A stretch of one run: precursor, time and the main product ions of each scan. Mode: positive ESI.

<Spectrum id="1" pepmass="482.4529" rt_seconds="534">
<peak_mz>264.266 464.448 236.239 465.450 446.438 423.323 125.128 171.116 440.210 252.264 480.508 265.304 226.222 479.370 93.067 111.114 256.267 289.205 193.192 238.264 464.365 239.144 210.210 277.186 95.050 281.243 95.086 439.138 205.180 217.200 298.266 465.377 466.435 337.254 229.226 403.369</peak_mz>
<h>100.0 81.3 72.7 43.4 39.9 22.4 21.6 19.3 19.3 18.4 18.1 17.8 17.5 17.5 17.2 16.7 16.7 15.2 14.4 14.4 13.5 13.2 12.6 12.4 12.1 11.5 10.9 10.9 10.6 10.1 9.5 8.9 8.3 8.0 6.6 6.6</h>
</Spectrum>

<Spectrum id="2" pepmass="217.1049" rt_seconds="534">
<peak_mz>217.108 109.039</peak_mz>
<h>100.0 29.8</h>
</Spectrum>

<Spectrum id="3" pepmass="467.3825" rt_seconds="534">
<peak_mz>239.088 405.360 465.366 291.159 213.109 133.103 279.234 266.264 424.448 425.115 391.325 450.403 115.073 125.096 269.140 429.378 196.174 177.127 242.279 175.147 324.358 449.331 429.995 451.366</peak_mz>
<h>100.0 80.8 79.8 72.3 68.1 59.6 58.5 55.3 55.3 54.3 53.2 53.2 52.1 52.1 51.0 51.0 50.0 44.7 44.7 42.5 41.5 40.4 34.0 34.0</h>
</Spectrum>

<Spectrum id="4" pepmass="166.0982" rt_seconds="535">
<peak_mz>124.083 149.077 141.966</peak_mz>
<h>100.0 49.1 31.3</h>
</Spectrum>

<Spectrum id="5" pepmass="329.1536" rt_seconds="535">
<peak_mz>329.156 225.108 327.161 265.252 123.078 268.256 215.031 177.090 283.146 207.123 239.108 187.151 311.179 217.010</peak_mz>
<h>100.0 28.6 22.5 21.5 18.3 17.0 16.4 16.1 16.1 15.4 15.4 12.5 12.2 8.4</h>
</Spectrum>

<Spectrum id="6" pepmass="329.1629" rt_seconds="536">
<peak_mz>183.058 131.068 197.075 236.876 267.084 270.281 211.163 165.165 223.125 271.227 281.216 221.216 327.232 294.166</peak_mz>
<h>100.0 78.2 71.3 59.8 57.5 56.3 55.2 52.9 50.6 48.3 48.3 47.1 46.0 14.9</h>
</Spectrum>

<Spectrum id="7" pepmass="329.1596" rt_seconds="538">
<peak_mz>329.156 98.987 268.261 109.101 271.162 293.209 327.260 327.378 313.165 268.308</peak_mz>
<h>100.0 18.7 18.4 18.1 16.1 15.3 15.3 15.0 13.3 12.5</h>
</Spectrum>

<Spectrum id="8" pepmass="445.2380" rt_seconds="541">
<peak_mz>445.234 443.327 443.219 93.075 215.116 311.228 399.232 197.120 249.179 271.156 426.319 165.123 398.803 312.176 193.192 383.326 201.124</peak_mz>
<h>100.0 32.9 23.7 21.9 21.5 20.3 18.2 17.5 15.1 15.1 15.1 14.5 13.8 12.9 11.7 8.6 5.8</h>
</Spectrum>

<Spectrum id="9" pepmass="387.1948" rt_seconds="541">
<peak_mz>387.196 385.240 385.297 206.132 385.361 259.190 339.345 165.090 251.005 297.076 341.197 367.212 327.005 171.090 331.197 355.236 385.171 169.012 299.251 261.260</peak_mz>
<h>100.0 46.9 33.6 29.9 20.4 19.8 18.2 17.3 16.1 15.4 14.8 14.5 13.6 13.0 12.3 11.1 11.1 10.8 10.5 3.4</h>
</Spectrum>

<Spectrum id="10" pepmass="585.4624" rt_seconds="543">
<peak_mz>583.474 233.181 273.255 548.469 411.364 583.426 240.192 271.239 127.080 533.311 311.259 412.349 117.094 409.343 547.331 103.040 564.517 582.522 293.311 415.205 159.130 281.248 287.214 503.302 141.166 259.205 529.320 241.214 547.472 543.330 269.238 363.063 453.286 476.303 403.204 253.228</peak_mz>
<h>100.0 67.9 57.2 42.8 42.1 42.1 40.9 40.3 39.0 37.7 36.5 35.9 35.2 34.6 34.6 34.0 34.0 34.0 33.3 32.7 32.1 32.1 32.1 32.1 31.5 30.8 28.3 26.4 25.2 23.3 21.4 21.4 21.4 20.7 18.9 17.6</h>
</Spectrum>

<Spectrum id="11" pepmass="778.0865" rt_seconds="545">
<peak_mz>693.979 281.242 736.012 694.979 775.557 203.120 695.951 317.942 175.119 694.096 381.944 236.968 737.016 775.663 217.127 225.186 267.123 151.102 545.414 735.950 245.928 262.161 233.165 172.134 98.090 209.134 344.273 503.337 261.136 171.142 297.180 487.293 157.126 449.966 579.965 725.463</peak_mz>
<h>100.0 64.1 40.2 29.0 19.4 18.8 13.8 13.1 12.2 12.1 11.8 11.6 11.6 11.5 11.1 11.1 10.8 10.6 10.6 10.5 10.2 10.2 9.9 9.8 9.5 9.5 9.3 9.3 9.2 8.9 8.9 8.9 8.6 8.6 8.3 8.3</h>
</Spectrum>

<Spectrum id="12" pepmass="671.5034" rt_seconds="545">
<peak_mz>671.500 233.171 489.388 669.485 205.108 87.048 117.089 330.323 344.013 563.427 157.105 233.144 295.256 234.169 383.240 176.135 309.195 175.129 273.202 425.293 293.194 430.328 304.712 407.292 253.207 124.085 145.085 202.025 356.075 524.381 653.438 669.295 181.123 305.666 352.322 265.150</peak_mz>
<h>100.0 17.9 11.8 10.9 10.5 10.3 10.0 10.0 9.3 9.3 9.0 8.9 8.6 8.5 8.4 8.0 8.0 7.8 7.8 7.8 7.5 7.3 7.2 7.2 7.1 6.9 6.7 6.6 6.3 6.3 6.3 6.3 6.2 6.2 6.2 5.9</h>
</Spectrum>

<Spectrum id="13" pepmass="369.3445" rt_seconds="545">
<peak_mz>355.070 149.130 129.055 232.991 273.258 159.102 109.104 175.128 157.078 367.269 332.249 155.100 111.061 177.050 367.294 367.330 123.070 123.108 111.101 257.218 241.183 207.220 147.112 265.160 311.198 229.184 125.129 161.123 352.334 85.062 117.081 350.206 215.186 96.030 366.075 243.219</peak_mz>
<h>100.0 83.8 74.2 54.4 53.7 52.9 52.2 52.2 51.4 50.7 50.0 48.5 47.0 45.6 44.8 44.8 38.2 38.2 36.8 36.0 35.3 34.6 33.8 33.8 33.8 33.1 30.9 30.1 30.1 27.9 27.9 27.9 20.6 14.7 13.2 11.0</h>
</Spectrum>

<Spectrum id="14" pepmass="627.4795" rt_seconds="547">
<peak_mz>627.479 173.153 117.090 115.112 175.131 233.174 231.198 291.218 292.216 307.246 81.029 369.255 185.136 289.233 298.280 214.156 625.529 174.155 255.162 602.445 429.306 269.247 339.275 475.289 121.059 307.269 381.252 385.256 247.136 301.217 429.287 102.101 215.164 226.151 347.281 485.360</peak_mz>
<h>100.0 32.8 19.5 17.7 14.1 13.2 9.6 8.2 6.5 5.5 5.0 4.9 4.4 4.2 4.1 3.9 3.9 3.7 3.7 3.5 3.4 3.4 3.4 3.4 3.3 3.3 3.3 3.3 3.2 3.2 3.2 3.1 3.1 3.1 3.1 3.1</h>
</Spectrum>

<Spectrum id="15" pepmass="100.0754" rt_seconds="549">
<peak_mz>100.073 100.112 99.055</peak_mz>
<h>100.0 12.6 3.7</h>
</Spectrum>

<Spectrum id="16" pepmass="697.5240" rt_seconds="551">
<peak_mz>697.523 379.250 233.170 95.084 305.161 694.592 117.093 173.159 482.403 234.177 326.268 281.246 175.127 113.136 466.339 115.071 407.240 157.120 116.074 309.223 284.273 291.225 447.350 228.874 279.241 282.251 694.554 407.306 286.285 538.473 695.532 463.325 497.350 502.270 575.402 380.250</peak_mz>
<h>100.0 5.5 3.8 2.7 2.6 2.4 2.3 2.3 2.2 2.1 2.1 2.1 2.0 1.9 1.9 1.7 1.7 1.6 1.6 1.6 1.5 1.5 1.5 1.5 1.4 1.3 1.3 1.3 1.1 1.0 0.9 0.9 0.8 0.8 0.8 0.7</h>
</Spectrum>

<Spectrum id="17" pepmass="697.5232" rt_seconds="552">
<peak_mz>697.522 175.141 117.092 158.124 284.266 694.484 157.115 281.253 292.236 192.126 233.174 319.215 283.262 115.074 139.115 603.392 694.566 173.163 399.169 444.344 151.115 417.256 401.140 265.157 313.310 332.258 647.451 290.154 426.283 516.336 353.226 617.501 235.152 227.152 367.276 687.612</peak_mz>
<h>100.0 12.5 10.1 7.3 6.9 6.2 6.1 6.0 5.6 5.5 5.4 5.3 5.2 5.1 5.1 5.0 4.5 4.3 4.3 4.3 4.2 4.2 4.1 3.7 3.7 3.7 3.7 3.5 3.4 3.3 3.2 2.6 2.5 2.2 2.2 1.2</h>
</Spectrum>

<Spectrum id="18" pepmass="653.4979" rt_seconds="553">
<peak_mz>653.496 175.131 117.088 231.190 173.152 115.111 233.173 463.349 99.084 116.125 115.070 159.138 651.520 134.119 203.124 303.201 291.152 365.286 597.468 203.149 141.167 632.521 399.267 166.130 480.409 349.267 367.285 639.468 260.946 573.071 299.058 239.149 297.278 651.602 234.181 291.217</peak_mz>
<h>100.0 11.6 11.2 11.1 9.6 7.4 4.9 4.2 3.8 3.7 3.6 3.3 3.3 3.2 3.1 2.7 2.6 2.6 2.5 2.5 2.4 2.4 2.4 2.3 2.2 2.2 2.2 2.2 2.1 2.0 1.9 1.9 1.8 1.8 1.8 1.8</h>
</Spectrum>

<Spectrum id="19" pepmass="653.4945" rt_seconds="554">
<peak_mz>653.498 173.152 117.090 175.134 115.112 233.174 291.217 176.140 231.188 191.164 179.100 254.226 347.284 238.220 221.145 651.413 97.100 465.341 133.090 125.130 283.173 155.073 269.723 289.227 284.980 349.256 267.153 406.335 174.156 295.237 545.365 581.432 203.126 304.179 428.400 135.115</peak_mz>
<h>100.0 26.6 17.1 16.7 14.6 11.6 8.3 5.2 4.0 3.8 3.7 3.6 3.6 3.5 3.3 3.3 2.8 2.7 2.6 2.6 2.6 2.5 2.5 2.5 2.4 2.4 2.3 2.3 2.2 2.1 2.1 2.1 2.1 2.1 2.1 2.0</h>
</Spectrum>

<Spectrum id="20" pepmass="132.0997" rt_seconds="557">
<peak_mz>121.964 132.102 100.507 84.465</peak_mz>
<h>100.0 17.2 14.1 3.4</h>
</Spectrum>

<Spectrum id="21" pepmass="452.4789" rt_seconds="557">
<peak_mz>200.206 324.083 191.107 239.158 306.043 435.303 163.070 261.171 161.098 228.229 403.403 440.479</peak_mz>
<h>100.0 85.2 76.8 63.2 54.7 53.7 46.3 46.3 45.3 37.9 35.8 12.6</h>
</Spectrum>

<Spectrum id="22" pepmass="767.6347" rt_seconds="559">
<peak_mz>285.276 117.090 227.237 343.319 233.168 175.132 286.291 203.126 487.328 157.124 115.081 505.328 291.208 460.404 297.273 765.640 737.504 407.293 621.472 349.248 309.220 350.269 235.185 563.365 228.237 99.081 118.095 249.178 169.193 173.121 489.320 323.297 369.343 299.298 536.458 270.259</peak_mz>
<h>100.0 98.2 49.6 37.9 34.8 32.4 28.0 25.3 24.5 22.9 22.5 20.7 20.5 18.9 18.3 18.1 17.2 16.7 16.5 15.4 14.3 14.3 13.4 13.2 12.3 12.1 12.1 11.9 11.7 11.7 11.7 11.5 11.5 11.2 11.2 11.0</h>
</Spectrum>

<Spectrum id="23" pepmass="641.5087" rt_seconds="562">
<peak_mz>448.306 99.044 365.332 269.242 122.065 389.251 483.365 271.258 256.187 323.298 340.278 253.136 639.482 185.124 367.256 423.219 639.546 381.184 229.222 497.347 627.513 396.310 173.119 639.406 383.339 309.264 407.309 524.435 397.229 402.360 414.345 247.227 367.349 638.505 559.424 117.090</peak_mz>
<h>100.0 93.6 89.8 87.3 83.5 81.0 78.4 75.9 73.4 73.4 70.9 67.1 67.1 64.5 63.3 62.0 58.2 53.1 50.6 50.6 49.3 48.1 46.8 46.8 45.6 43.0 41.8 41.8 39.2 39.2 38.0 36.7 36.7 36.7 30.4 20.2</h>
</Spectrum>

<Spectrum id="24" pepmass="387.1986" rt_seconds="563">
<peak_mz>387.197 329.015 385.265 159.122 385.310 313.080 185.044 329.079 235.118 385.229 370.300 328.989 185.107 96.052</peak_mz>
<h>100.0 40.4 39.4 22.4 20.6 19.5 18.8 15.2 12.6 11.6 10.5 7.6 6.9 4.3</h>
</Spectrum>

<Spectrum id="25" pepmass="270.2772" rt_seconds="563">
<peak_mz>270.276 217.196 215.164 151.069 199.166 179.108 228.056 198.065 137.132</peak_mz>
<h>100.0 23.3 21.3 17.1 15.1 12.0 11.2 9.8 8.1</h>
</Spectrum>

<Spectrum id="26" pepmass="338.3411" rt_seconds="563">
<peak_mz>321.319 97.062 237.116 181.162 146.096 321.290 141.094 233.237 109.097 165.167 303.191 207.212 172.137 293.282 261.241 95.083 269.243 320.282</peak_mz>
<h>100.0 93.8 82.5 75.0 71.2 71.2 68.8 68.8 67.5 65.0 60.0 58.8 57.5 51.3 48.7 47.5 46.3 33.8</h>
</Spectrum>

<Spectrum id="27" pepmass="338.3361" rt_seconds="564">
<peak_mz>338.341 336.336 163.149 124.085 280.165 254.243 303.301</peak_mz>
<h>100.0 24.3 22.6 16.7 13.9 8.3 6.6</h>
</Spectrum>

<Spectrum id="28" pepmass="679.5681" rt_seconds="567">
<peak_mz>173.153 175.133 117.090 115.112 233.173 255.268 291.215 314.316 349.254 99.081 116.117 176.132 118.093 174.157 234.181 313.304 101.097 251.184 97.099 677.405 227.201 197.229 191.132 283.262 541.275 407.301 216.166 523.390 601.478 350.256 133.086 256.269 292.214 231.189 228.201 425.308</peak_mz>
<h>100.0 78.0 70.7 63.1 55.2 27.5 27.0 17.0 15.0 13.9 12.6 12.2 12.0 11.6 11.5 11.1 10.9 9.0 8.5 7.9 7.8 7.7 7.3 7.2 6.9 6.5 6.4 6.3 6.2 6.1 6.1 6.0 6.0 5.8 5.5 5.5</h>
</Spectrum>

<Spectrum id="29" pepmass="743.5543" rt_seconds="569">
<peak_mz>743.561 99.082 291.216 233.171 113.126 740.541 236.134 740.629 727.579 87.047 249.943 173.154 225.191 251.238 741.634 739.631 408.313 701.438 668.239 231.173 725.633 299.049 306.180 503.108 112.047 215.171 231.147 367.263 231.196 328.062 453.347 425.228 247.151 266.245 175.134 561.389</peak_mz>
<h>100.0 10.6 9.3 7.0 6.3 6.2 5.8 5.6 5.1 5.1 4.9 4.8 4.8 4.7 4.5 4.4 4.3 4.1 3.9 3.7 3.7 3.5 3.5 3.5 3.4 3.4 3.4 3.4 3.3 3.2 3.2 3.1 2.9 2.9 2.9 2.8</h>
</Spectrum>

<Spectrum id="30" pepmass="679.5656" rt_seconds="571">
<peak_mz>115.110 173.154 117.095 677.419 283.254 227.186 408.304 227.205 255.282 175.134 255.256 233.175 231.195 247.110 283.288 215.164 236.191 314.321 255.211 291.216 115.076 309.227 455.237 176.134 350.237 564.364 155.180 228.194 349.254 365.139 465.366 597.928 234.162 116.114 159.147 209.075</peak_mz>
<h>100.0 95.2 85.2 61.1 45.0 42.3 36.5 34.9 32.3 30.4 29.9 24.3 23.0 20.6 19.8 19.3 18.2 18.2 18.0 17.5 17.2 17.2 17.2 16.1 15.6 15.3 14.8 14.6 14.3 14.3 14.0 13.5 13.2 13.0 13.0 12.7</h>
</Spectrum>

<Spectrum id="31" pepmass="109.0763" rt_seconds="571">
<peak_mz>109.077 98.951</peak_mz>
<h>100.0 52.8</h>
</Spectrum>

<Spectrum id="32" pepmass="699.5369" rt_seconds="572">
<peak_mz>699.536 117.090 116.085 115.108 233.183 443.288 637.476 325.295 173.151 115.075 284.263 85.106 340.310 605.390 697.598 507.447 116.119 285.276 291.215 269.247 411.367 111.115 281.245 395.302 87.047 239.088 605.416 240.150 439.311 696.595 552.471 314.320 445.310 697.567 499.353 681.460</peak_mz>
<h>100.0 5.5 4.2 4.1 3.7 3.7 3.6 3.5 3.3 3.1 3.0 2.9 2.9 2.7 2.7 2.7 2.6 2.6 2.5 2.4 2.3 2.3 2.3 2.3 2.2 2.0 2.0 2.0 2.0 1.8 1.7 1.7 1.6 1.6 1.6 1.6</h>
</Spectrum>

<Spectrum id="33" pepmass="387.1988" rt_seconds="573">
<peak_mz>387.194 385.253 348.137 200.164 105.074 162.100 295.185 385.212 254.210 369.255 100.046 227.185 273.048 271.140 311.156 241.108 341.184 185.084 385.173 256.117 123.045 349.338 225.037 281.310 291.992 292.064</peak_mz>
<h>100.0 21.0 16.7 16.3 16.0 15.3 14.9 14.9 14.6 13.7 12.7 12.3 12.3 12.0 12.0 9.9 9.9 9.7 9.4 8.5 7.8 7.3 6.1 5.9 4.0 3.8</h>
</Spectrum>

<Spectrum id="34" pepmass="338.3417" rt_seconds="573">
<peak_mz>338.337 129.094 322.334 133.091 295.236 114.092 321.307 279.172 303.300 191.173 209.081 186.922 203.141 212.192 174.075</peak_mz>
<h>100.0 26.4 23.3 22.3 21.7 19.5 19.2 17.3 16.0 14.8 14.8 13.2 12.0 11.6 3.8</h>
</Spectrum>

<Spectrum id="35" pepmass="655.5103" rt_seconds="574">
<peak_mz>655.514 233.179 253.151 115.072 151.118 399.282 590.526 228.200 641.581 251.012 339.298 653.551 455.353 329.146 562.402 636.584 307.093 507.301 653.666 397.265 653.335</peak_mz>
<h>100.0 7.7 6.5 4.9 3.9 3.8 3.4 3.2 3.2 3.0 2.9 2.9 2.7 2.6 2.5 2.5 2.2 2.0 1.8 1.7 1.6</h>
</Spectrum>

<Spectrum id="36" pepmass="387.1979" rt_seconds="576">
<peak_mz>385.296 283.162 261.136 328.261 189.168 385.178 294.335 143.069 273.135 359.081 385.161 125.054 275.201 225.063 328.155 385.264 339.348</peak_mz>
<h>100.0 96.3 82.7 79.0 75.4 75.4 71.6 70.4 70.4 67.9 66.7 65.5 63.0 61.7 58.0 48.1 43.2</h>
</Spectrum>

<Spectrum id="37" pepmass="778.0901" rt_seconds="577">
<peak_mz>693.996 778.084 175.132 736.052 297.276 469.965 775.562 87.085 449.979 191.181 429.954 297.930 407.288 694.989 123.113 541.965 87.047 255.231 142.169 281.239 463.360 253.216 299.306 479.996 158.128 152.994 155.977 561.983 775.295 206.147 365.267 598.442 213.178 389.241 279.124 347.992</peak_mz>
<h>100.0 55.5 50.3 46.6 33.3 19.6 19.3 17.4 16.6 15.1 14.9 14.6 14.6 14.0 13.8 13.6 13.1 13.1 12.3 12.0 11.9 11.7 11.2 11.2 11.0 10.7 10.7 10.7 10.7 10.4 10.4 10.4 10.1 10.1 9.4 9.4</h>
</Spectrum>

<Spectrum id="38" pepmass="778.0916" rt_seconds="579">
<peak_mz>693.991 778.091 227.199 695.002 371.232 736.047 470.941 563.374 227.127 117.092 459.993 108.084 255.229 81.034 212.242 236.962 265.014 581.415 367.272 410.954 581.974 210.919 279.184 439.986 469.960 87.041 225.925 213.187 269.722 309.271 737.073 157.120 545.931 228.211 243.236 276.203</peak_mz>
<h>100.0 32.9 20.2 15.2 12.8 12.2 10.3 9.6 9.3 8.7 8.1 8.0 7.7 7.3 7.3 7.2 7.1 7.1 6.9 6.9 6.9 6.7 6.5 6.5 6.5 6.2 6.1 5.8 5.7 5.7 5.7 5.3 5.2 5.1 5.1 5.0</h>
</Spectrum>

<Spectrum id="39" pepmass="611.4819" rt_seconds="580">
<peak_mz>611.485 157.124 283.278 152.077 339.149 570.394 311.257 356.067 117.093 170.093 269.282 266.162 87.044 553.419 391.230 217.106 282.274 175.132 609.371 309.280 311.311 355.244 282.246 445.106 475.288 598.377 295.163 313.154 484.947 328.320 573.605 576.600 591.553 501.406 345.192 233.171</peak_mz>
<h>100.0 16.1 10.1 9.5 9.1 8.6 8.5 8.3 8.1 7.8 7.6 7.3 7.0 6.7 6.6 6.5 6.5 6.1 5.4 5.2 5.2 4.9 4.5 4.5 4.4 4.4 4.2 4.0 4.0 3.5 3.5 3.5 2.7 2.6 2.2 1.6</h>
</Spectrum>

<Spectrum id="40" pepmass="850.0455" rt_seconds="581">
<peak_mz>808.002 809.003 543.959 563.969 278.967 233.178 231.198 227.923 411.938 452.958 523.949 299.934 675.969 103.073 621.425 790.981 221.953 253.216 413.240 99.117 391.948 245.936 255.921 677.010 431.949 247.936 693.963 809.058 271.039 521.010 251.186 337.107 236.959 276.972 564.948 583.971</peak_mz>
<h>100.0 27.4 13.2 9.3 8.3 8.2 6.9 6.8 6.8 6.8 6.7 6.6 6.4 5.0 4.6 4.6 4.4 4.3 4.3 4.2 4.2 4.1 4.1 4.0 4.0 3.7 3.7 3.7 3.7 3.5 3.5 3.5 3.4 3.4 3.4 3.3</h>
</Spectrum>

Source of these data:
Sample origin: Homo sapiens
MS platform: maXis
Preparation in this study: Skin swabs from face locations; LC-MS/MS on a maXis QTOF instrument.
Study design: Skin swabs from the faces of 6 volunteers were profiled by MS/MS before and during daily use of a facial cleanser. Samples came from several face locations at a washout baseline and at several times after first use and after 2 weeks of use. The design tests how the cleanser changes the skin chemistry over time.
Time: day 14, 84 hours after use
Material: facial skin swab
Treatment: Colgate facial cleanser
Title: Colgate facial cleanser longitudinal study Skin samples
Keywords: Facial cleanser, skin, temporal
